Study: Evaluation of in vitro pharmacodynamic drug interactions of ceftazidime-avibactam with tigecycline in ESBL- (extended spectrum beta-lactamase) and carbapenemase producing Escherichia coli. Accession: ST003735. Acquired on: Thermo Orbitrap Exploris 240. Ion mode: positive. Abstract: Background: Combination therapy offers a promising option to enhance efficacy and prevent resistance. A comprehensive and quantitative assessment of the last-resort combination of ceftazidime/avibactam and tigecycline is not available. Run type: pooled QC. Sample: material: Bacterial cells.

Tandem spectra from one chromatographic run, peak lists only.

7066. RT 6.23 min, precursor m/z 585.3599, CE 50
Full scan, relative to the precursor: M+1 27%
```text
70.065 / 100
84.045 / 26
125.070 / 31
209.129 / 87
226.155 / 70
502.873 / 28
```

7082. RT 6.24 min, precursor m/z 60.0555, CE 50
```text
43.029 / 26
60.055 / 100
```

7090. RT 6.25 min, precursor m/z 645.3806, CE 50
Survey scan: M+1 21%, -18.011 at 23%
```text
70.065 / 46
86.840 / 15
110.216 / 17
164.952 / 17
228.405 / 100
228.454 / 53
228.548 / 16
638.345 / 16
```

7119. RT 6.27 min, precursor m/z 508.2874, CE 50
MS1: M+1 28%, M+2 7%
```text
60.056 / 100
70.065 / 16
111.860 / 5
290.314 / 5
```

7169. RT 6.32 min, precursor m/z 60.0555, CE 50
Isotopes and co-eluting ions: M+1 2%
```text
43.029 / 24
60.056 / 100
```

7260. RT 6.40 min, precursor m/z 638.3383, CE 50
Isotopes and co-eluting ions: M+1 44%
```text
70.065 / 100
84.081 / 31
88.953 / 28
95.887 / 28
136.076 / 48
150.971 / 27
308.077 / 27
368.377 / 34
```

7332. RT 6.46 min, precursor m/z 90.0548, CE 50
```text
44.049 / 100
```

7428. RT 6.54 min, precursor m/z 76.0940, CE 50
```text
59.068 / 100
60.067 / 14
76.094 / 81
```

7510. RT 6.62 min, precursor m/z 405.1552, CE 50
```text
70.065 / 82
72.081 / 100
94.858 / 28
96.081 / 49
127.008 / 63
144.012 / 30
145.018 / 38
198.082 / 98
289.082 / 33
```

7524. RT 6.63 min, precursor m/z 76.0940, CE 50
```text
59.068 / 100
60.067 / 13
76.094 / 77
```

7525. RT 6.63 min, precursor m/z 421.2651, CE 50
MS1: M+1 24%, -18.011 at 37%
```text
57.829 / 24
60.210 / 23
62.660 / 27
70.065 / 39
72.081 / 31
74.516 / 24
75.348 / 23
80.549 / 25
87.730 / 22
95.773 / 22
228.402 / 99
228.433 / 100
258.392 / 31
403.273 / 24
```

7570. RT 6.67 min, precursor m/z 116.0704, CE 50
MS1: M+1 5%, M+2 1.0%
```text
70.065 / 100
116.070 / 22
```

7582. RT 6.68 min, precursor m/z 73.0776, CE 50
```text
55.054 / 11
56.057 / 100
57.057 / 5
58.061 / 10
```

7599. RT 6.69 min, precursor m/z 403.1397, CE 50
```text
70.065 / 77
72.081 / 66
196.066 / 100
198.081 / 44
```

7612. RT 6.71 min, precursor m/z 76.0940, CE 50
```text
59.068 / 100
60.067 / 14
76.094 / 80
```

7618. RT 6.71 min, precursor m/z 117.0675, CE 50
```text
70.065 / 28
71.068 / 100
72.081 / 8
```

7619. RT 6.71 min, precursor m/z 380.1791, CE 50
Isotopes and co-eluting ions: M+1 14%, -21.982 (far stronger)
```text
110.071 / 100
156.077 / 75
170.042 / 81
251.136 / 61
380.181 / 71
```

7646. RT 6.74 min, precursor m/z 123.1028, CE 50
```text
59.068 / 20
76.094 / 100
```

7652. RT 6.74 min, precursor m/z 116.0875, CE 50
```text
70.065 / 100
```

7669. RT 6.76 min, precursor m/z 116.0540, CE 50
```text
70.065 / 100
```

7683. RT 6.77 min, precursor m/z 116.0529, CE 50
```text
70.065 / 100
```

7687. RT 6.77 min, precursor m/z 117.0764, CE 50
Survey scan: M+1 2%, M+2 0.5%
```text
70.065 / 28
71.068 / 100
117.074 / 25
```

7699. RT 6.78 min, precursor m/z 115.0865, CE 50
```text
70.065 / 100
```

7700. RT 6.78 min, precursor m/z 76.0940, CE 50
```text
59.068 / 100
60.067 / 16
76.094 / 75
```

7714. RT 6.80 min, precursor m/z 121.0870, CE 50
```text
74.078 / 100
121.087 / 18
```

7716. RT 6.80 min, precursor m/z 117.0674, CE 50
```text
70.065 / 30
71.068 / 100
```

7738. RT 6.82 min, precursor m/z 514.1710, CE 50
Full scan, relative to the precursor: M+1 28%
```text
70.065 / 100
86.097 / 41
194.051 / 25
217.860 / 13
```

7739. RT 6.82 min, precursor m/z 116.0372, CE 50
```text
70.065 / 100
```

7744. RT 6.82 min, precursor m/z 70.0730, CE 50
```text
41.038 / 48
43.054 / 100
68.049 / 68
```

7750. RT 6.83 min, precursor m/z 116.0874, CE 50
```text
70.065 / 100
```

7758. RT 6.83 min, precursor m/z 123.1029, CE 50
```text
59.068 / 22
74.079 / 13
76.094 / 100
95.049 / 14
105.074 / 21
119.856 / 12
```

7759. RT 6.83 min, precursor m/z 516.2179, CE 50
```text
70.065 / 100
73.083 / 33
84.081 / 81
155.118 / 73
235.226 / 36
323.125 / 38
```

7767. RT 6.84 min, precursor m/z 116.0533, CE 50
```text
70.065 / 100
```

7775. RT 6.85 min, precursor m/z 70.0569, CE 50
```text
41.038 / 55
43.054 / 100
68.049 / 73
```

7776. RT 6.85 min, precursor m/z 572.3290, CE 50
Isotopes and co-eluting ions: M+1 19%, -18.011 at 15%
```text
70.065 / 48
86.097 / 8
91.685 / 7
114.294 / 8
144.421 / 7
161.449 / 8
213.124 / 15
228.418 / 100
```

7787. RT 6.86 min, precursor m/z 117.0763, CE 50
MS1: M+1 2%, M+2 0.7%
```text
70.065 / 30
71.068 / 100
117.074 / 26
```

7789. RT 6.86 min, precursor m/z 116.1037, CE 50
```text
70.065 / 100
```

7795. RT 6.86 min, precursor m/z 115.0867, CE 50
```text
70.065 / 100
```

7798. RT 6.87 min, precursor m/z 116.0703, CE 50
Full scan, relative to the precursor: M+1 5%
```text
70.065 / 100
116.070 / 20
```

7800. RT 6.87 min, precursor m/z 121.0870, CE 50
```text
74.078 / 100
121.087 / 18
```

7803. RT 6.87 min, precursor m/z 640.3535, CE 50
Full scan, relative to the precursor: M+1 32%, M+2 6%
```text
72.081 / 80
86.097 / 100
113.113 / 40
185.165 / 70
442.394 / 37
```

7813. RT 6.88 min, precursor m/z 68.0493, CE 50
```text
41.039 / 5
68.049 / 100
```

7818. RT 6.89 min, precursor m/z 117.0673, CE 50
```text
70.065 / 28
71.068 / 100
```

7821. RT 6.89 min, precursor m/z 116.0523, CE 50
```text
70.065 / 100
```

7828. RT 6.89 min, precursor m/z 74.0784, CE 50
```text
46.064 / 2
56.049 / 5
57.033 / 3
72.063 / 1
74.078 / 100
```

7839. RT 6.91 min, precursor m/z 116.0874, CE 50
```text
70.065 / 100
```

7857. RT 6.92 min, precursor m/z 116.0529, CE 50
```text
70.065 / 100
```

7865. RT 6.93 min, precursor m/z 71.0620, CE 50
```text
44.057 / 100
69.053 / 83
```

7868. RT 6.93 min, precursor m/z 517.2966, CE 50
```text
153.472 / 23
222.678 / 26
228.399 / 100
228.443 / 64
228.495 / 27
```

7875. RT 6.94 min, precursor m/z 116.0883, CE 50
```text
70.065 / 100
```

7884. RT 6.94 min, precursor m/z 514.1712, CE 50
```text
70.065 / 100
82.071 / 39
86.096 / 49
113.128 / 35
414.308 / 46
501.100 / 47
```

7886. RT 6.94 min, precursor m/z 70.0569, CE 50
```text
43.054 / 100
68.049 / 81
```

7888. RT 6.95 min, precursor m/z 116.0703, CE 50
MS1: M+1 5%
```text
70.065 / 100
116.070 / 22
```

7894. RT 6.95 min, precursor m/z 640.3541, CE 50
```text
70.065 / 100
120.041 / 89
304.155 / 89
316.902 / 84
```

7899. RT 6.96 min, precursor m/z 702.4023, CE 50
```text
96.640 / 24
105.838 / 26
113.950 / 34
134.059 / 27
159.273 / 24
228.402 / 100
228.435 / 64
553.508 / 25
```

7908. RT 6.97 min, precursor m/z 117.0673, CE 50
```text
70.065 / 28
71.068 / 100
```

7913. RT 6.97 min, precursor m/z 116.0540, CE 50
```text
70.065 / 100
```

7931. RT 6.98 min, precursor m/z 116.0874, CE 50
```text
70.065 / 100
```

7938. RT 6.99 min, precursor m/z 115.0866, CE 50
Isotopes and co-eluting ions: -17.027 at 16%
```text
70.065 / 100
```

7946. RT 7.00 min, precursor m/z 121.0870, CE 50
```text
74.078 / 100
104.057 / 6
121.086 / 20
```

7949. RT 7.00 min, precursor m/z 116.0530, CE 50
```text
70.065 / 100
```

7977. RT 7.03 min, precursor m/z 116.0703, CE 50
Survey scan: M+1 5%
```text
70.065 / 100
116.070 / 22
```

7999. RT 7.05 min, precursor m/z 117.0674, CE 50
```text
70.065 / 29
71.068 / 100
```

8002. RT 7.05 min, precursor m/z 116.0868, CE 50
```text
70.065 / 100
```

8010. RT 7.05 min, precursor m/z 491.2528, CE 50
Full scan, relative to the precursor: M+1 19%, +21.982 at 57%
```text
70.065 / 36
138.533 / 16
204.490 / 14
228.351 / 14
228.414 / 100
228.460 / 21
268.848 / 15
```

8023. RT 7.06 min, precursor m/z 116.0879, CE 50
```text
70.065 / 100
```

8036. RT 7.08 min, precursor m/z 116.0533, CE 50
```text
70.065 / 100
```

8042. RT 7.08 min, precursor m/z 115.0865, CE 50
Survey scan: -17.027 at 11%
```text
70.065 / 100
```

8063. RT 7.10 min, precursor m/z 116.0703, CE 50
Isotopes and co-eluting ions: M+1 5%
```text
70.065 / 100
116.070 / 20
```

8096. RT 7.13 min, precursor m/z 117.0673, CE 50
```text
70.065 / 29
71.068 / 100
```

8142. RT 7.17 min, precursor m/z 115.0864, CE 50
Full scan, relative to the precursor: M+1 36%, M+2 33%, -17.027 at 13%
```text
70.065 / 100
```

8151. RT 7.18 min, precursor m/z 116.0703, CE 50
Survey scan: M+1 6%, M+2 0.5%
```text
70.065 / 100
116.070 / 23
```

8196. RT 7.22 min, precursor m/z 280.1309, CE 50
```text
70.065 / 100
71.068 / 39
```

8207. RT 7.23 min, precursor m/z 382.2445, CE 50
```text
537.281 / 71
1522.572 / 79
6370.882 / 100
```

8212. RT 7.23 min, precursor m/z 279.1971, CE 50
```text
70.065 / 100
```

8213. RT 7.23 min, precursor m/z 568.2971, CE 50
```text
70.065 / 100
85.483 / 19
87.173 / 19
160.010 / 21
195.638 / 17
210.670 / 22
228.401 / 65
228.433 / 73
```

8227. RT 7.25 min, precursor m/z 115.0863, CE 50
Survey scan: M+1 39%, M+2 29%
```text
70.065 / 100
115.087 / 5
```

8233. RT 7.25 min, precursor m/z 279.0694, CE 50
```text
70.065 / 100
```

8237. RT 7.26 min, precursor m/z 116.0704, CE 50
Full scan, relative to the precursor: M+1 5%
```text
70.065 / 100
116.070 / 21
```

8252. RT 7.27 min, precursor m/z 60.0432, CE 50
```text
42.034 / 21
43.018 / 27
60.044 / 100
```

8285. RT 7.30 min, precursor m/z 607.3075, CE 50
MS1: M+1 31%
```text
70.065 / 37
87.606 / 25
228.420 / 100
272.804 / 27
291.526 / 29
```

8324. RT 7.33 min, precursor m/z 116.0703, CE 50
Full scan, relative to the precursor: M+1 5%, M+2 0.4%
```text
70.065 / 100
116.070 / 23
```

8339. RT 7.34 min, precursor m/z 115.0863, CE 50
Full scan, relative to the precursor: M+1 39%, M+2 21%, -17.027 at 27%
```text
70.065 / 100
```

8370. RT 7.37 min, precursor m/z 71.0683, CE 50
```text
55.054 / 4
71.068 / 100
```

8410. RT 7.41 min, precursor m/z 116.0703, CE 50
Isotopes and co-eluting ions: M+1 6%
```text
70.065 / 100
116.070 / 21
```

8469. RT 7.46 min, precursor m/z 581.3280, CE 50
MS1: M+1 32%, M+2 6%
```text
70.065 / 34
85.040 / 30
90.054 / 28
249.781 / 29
275.140 / 100
292.166 / 62
```

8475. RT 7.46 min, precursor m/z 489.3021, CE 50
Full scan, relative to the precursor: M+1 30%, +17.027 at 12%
```text
58.080 / 32
70.065 / 100
72.081 / 67
84.081 / 27
86.096 / 53
102.054 / 38
172.879 / 29
421.372 / 27
```

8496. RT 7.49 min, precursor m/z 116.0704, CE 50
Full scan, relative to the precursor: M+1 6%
```text
70.065 / 100
116.070 / 21
```

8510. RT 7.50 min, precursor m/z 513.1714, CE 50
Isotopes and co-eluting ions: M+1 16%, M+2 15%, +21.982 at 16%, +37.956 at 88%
```text
109.069 / 55
133.072 / 62
295.046 / 100
461.038 / 56
```

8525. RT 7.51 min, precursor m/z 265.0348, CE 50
```text
72.081 / 47
93.346 / 10
120.081 / 100
125.769 / 9
128.759 / 11
180.866 / 10
228.410 / 86
228.441 / 14
```

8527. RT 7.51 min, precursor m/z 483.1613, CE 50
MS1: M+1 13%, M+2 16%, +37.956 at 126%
```text
63.540 / 19
66.094 / 19
66.711 / 19
107.482 / 20
114.162 / 19
126.487 / 18
228.400 / 65
228.432 / 100
307.782 / 24
```
